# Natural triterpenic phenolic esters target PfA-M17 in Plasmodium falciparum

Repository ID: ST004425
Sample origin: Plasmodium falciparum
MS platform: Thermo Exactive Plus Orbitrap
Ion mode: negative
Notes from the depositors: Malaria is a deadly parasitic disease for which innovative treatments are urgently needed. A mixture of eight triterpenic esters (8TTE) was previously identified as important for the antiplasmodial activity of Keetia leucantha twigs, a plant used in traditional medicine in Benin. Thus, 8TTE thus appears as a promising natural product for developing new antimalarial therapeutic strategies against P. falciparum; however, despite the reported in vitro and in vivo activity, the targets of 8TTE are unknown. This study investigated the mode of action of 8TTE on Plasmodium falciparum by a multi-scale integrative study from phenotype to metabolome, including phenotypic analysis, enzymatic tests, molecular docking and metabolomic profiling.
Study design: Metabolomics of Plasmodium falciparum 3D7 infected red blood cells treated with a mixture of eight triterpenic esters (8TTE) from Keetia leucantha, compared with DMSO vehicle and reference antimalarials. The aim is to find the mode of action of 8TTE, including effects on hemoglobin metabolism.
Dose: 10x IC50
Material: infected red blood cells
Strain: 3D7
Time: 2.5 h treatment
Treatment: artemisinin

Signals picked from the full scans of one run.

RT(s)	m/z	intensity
1139	557.378	1.0e6
1139	593.415	9.6e5
1139	389.243	9.2e5
1139	344.206	7.9e5
1139	371.222	7.5e5
1139	611.425	5.9e5
1139	499.373	5.6e5
1139	623.389	5.2e5
1139	526.420	4.8e5
1139	594.446	4.6e5
1139	610.441	1.6e6
1139	543.419	6.9e5
1139	324.180	6.3e5
1139	459.342	5.6e5
1139	569.378	5.3e5
1139	269.222	3.8e5
1140	315.191	7.6e5
1140	319.214	7.1e5
1140	529.384	4.4e5
1140	598.441	4.1e5
1140	281.222	2.7e6
1140	313.164	2.4e6
1140	357.274	1.7e6
1140	415.280	1.3e6
1140	291.183	8.9e5
1140	327.264	4.8e5
1140	311.186	4.3e5
1140	295.154	4.1e5
1141	402.248	3.7e5
1141	381.274	2.2e6
1141	285.217	1.6e6
1141	612.529	5.5e5
1141	372.249	3.8e5
1142	294.170	2.6e6
1142	346.258	1.8e6
1142	935.221	8.2e5
1142	469.363	7.8e5
1142	581.488	7.8e5
1142	568.503	6.5e5
1143	374.307	3.4e6
